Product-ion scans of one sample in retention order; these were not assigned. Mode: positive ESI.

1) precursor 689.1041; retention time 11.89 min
{"peak_list": {"283.0506": 565, "320.2669": 329, "343.0147": 1000, "344.0179": 806, "345.0115": 565, "434.0890": 459, "558.3516": 388, "650.5146": 435, "660.5834": 447, "671.5067": 388}}

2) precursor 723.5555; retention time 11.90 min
{"peak_list": {"350.2011": 219, "405.9503": 244, "449.3415": 269, "553.4125": 420, "580.5505": 260, "581.9615": 294, "685.4419": 1000, "686.4465": 328, "697.9576": 235, "714.6434": 219}}

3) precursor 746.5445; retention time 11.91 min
{"peak_list": {"181.0858": 277, "467.3718": 188, "475.3657": 136, "489.3420": 576, "489.3665": 1000, "490.3583": 199, "551.4998": 218, "565.5131": 153, "565.5345": 125, "587.5021": 148}}

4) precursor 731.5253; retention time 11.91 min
{"peak_list": {"153.0458": 435, "153.0561": 1000, "425.3327": 515, "447.2954": 902, "447.3210": 970, "475.3577": 742, "580.5438": 894, "601.5046": 462, "601.5352": 841, "602.5496": 825}}

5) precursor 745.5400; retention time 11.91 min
{"peak_list": {"195.0998": 357, "461.3136": 103, "467.3744": 124, "475.3484": 162, "489.3570": 1000, "490.3571": 303, "551.5063": 136, "565.5240": 198, "566.5397": 136, "573.4813": 149}}

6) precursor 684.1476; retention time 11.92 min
{"peak_list": {"207.0336": 230, "221.0832": 355, "267.0017": 147, "281.0517": 169, "341.0199": 1000, "342.0225": 408, "343.0123": 128, "343.0270": 99, "355.0684": 251, "429.0934": 193}}

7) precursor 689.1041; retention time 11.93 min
{"peak_list": {"254.1151": 894, "263.7979": 872, "341.0181": 872, "342.0225": 915, "432.0836": 787, "433.2784": 830, "433.3072": 808, "447.3223": 1000, "559.4229": 851, "587.2501": 702}}

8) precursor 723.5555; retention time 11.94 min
{"peak_list": {"265.1441": 252, "325.3409": 294, "340.2487": 325, "381.1907": 262, "414.0955": 283, "650.4694": 262, "685.4374": 1000, "691.5452": 514, "706.6085": 294, "710.8336": 399}}

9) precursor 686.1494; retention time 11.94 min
{"peak_list": {"207.0375": 440, "221.0904": 304, "267.0032": 222, "281.0535": 325, "341.0178": 1000, "342.0140": 638, "343.0193": 472, "355.0730": 240, "356.0687": 156, "430.0976": 223}}

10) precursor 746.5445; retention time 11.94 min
{"peak_list": {"195.0962": 294, "239.2485": 102, "461.3215": 106, "467.3758": 114, "475.3661": 158, "476.3484": 105, "489.3572": 1000, "490.3633": 284, "503.3754": 116, "587.5111": 133}}

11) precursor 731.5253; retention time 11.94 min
{"peak_list": {"426.3256": 433, "447.3083": 1000, "453.3644": 342, "454.3851": 445, "475.3434": 423, "476.3394": 610, "579.5391": 684, "601.5118": 396, "601.5388": 462, "731.5234": 451}}

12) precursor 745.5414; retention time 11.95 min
{"peak_list": {"195.1001": 509, "475.3408": 609, "489.3465": 1000, "489.3791": 203, "490.3599": 412, "551.5015": 186, "565.5178": 224, "565.5364": 316, "587.5017": 213, "617.5512": 229}}

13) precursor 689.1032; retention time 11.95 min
{"peak_list": {"221.0843": 388, "262.1960": 496, "269.0025": 547, "283.0501": 317, "342.0247": 1000, "343.0133": 561, "374.9086": 273, "440.7726": 237, "462.3884": 288, "561.4348": 453}}

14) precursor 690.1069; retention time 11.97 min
{"peak_list": {"292.2929": 745, "316.9698": 882, "379.6607": 706, "433.9640": 706, "435.3496": 804, "479.3628": 804, "485.1837": 687, "511.4841": 882, "559.4650": 1000, "674.6406": 765}}

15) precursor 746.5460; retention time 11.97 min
{"peak_list": {"181.0833": 273, "195.0969": 208, "467.3771": 216, "475.3375": 479, "489.3421": 515, "489.3629": 1000, "490.3546": 275, "565.5208": 221, "574.5168": 173, "587.5051": 356}}

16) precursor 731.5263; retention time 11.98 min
{"peak_list": {"153.0502": 425, "309.2854": 258, "447.3123": 1000, "448.3264": 269, "453.3706": 263, "475.3269": 362, "475.3523": 507, "579.5377": 295, "601.5223": 537, "646.4482": 354}}

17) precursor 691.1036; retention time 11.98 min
{"peak_list": {"311.2902": 852, "323.2031": 945, "359.0696": 482, "546.4795": 537, "565.7694": 759, "613.5782": 500, "617.4232": 537, "617.4990": 1000, "654.5770": 519, "674.6207": 519}}

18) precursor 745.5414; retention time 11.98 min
{"peak_list": {"467.3776": 526, "475.3454": 554, "489.3449": 1000, "489.3656": 750, "490.3575": 711, "503.3684": 357, "551.5155": 352, "565.5342": 475, "573.4717": 382, "587.5063": 438}}

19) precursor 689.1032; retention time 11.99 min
{"peak_list": {"281.0517": 625, "343.0211": 915, "397.7329": 509, "399.9420": 576, "486.9431": 712, "559.4911": 678, "560.4803": 1000, "588.6170": 509, "654.5927": 780, "680.2634": 560}}

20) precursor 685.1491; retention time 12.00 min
{"peak_list": {"207.0320": 212, "221.0769": 152, "221.0885": 120, "267.0034": 198, "281.0506": 130, "341.0178": 1000, "342.0175": 329, "344.0242": 115, "355.0674": 244, "429.0870": 151}}

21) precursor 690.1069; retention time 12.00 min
{"peak_list": {"210.0345": 753, "360.0793": 483, "447.2975": 371, "476.2189": 315, "517.4407": 449, "519.3854": 326, "559.4935": 1000, "655.5891": 360, "656.5988": 461, "672.7471": 528}}

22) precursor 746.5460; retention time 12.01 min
{"peak_list": {"181.0878": 295, "195.1006": 362, "393.3096": 313, "476.3437": 301, "479.3601": 428, "489.3463": 1000, "489.3653": 921, "489.3875": 279, "490.3682": 488, "574.4658": 651}}

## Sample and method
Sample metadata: run type: blank; method: UPLC-QTOF DDA MS/MS, 1 uL injection
Title: Zostera 171106 CDWpeak 150-1200mz
Repository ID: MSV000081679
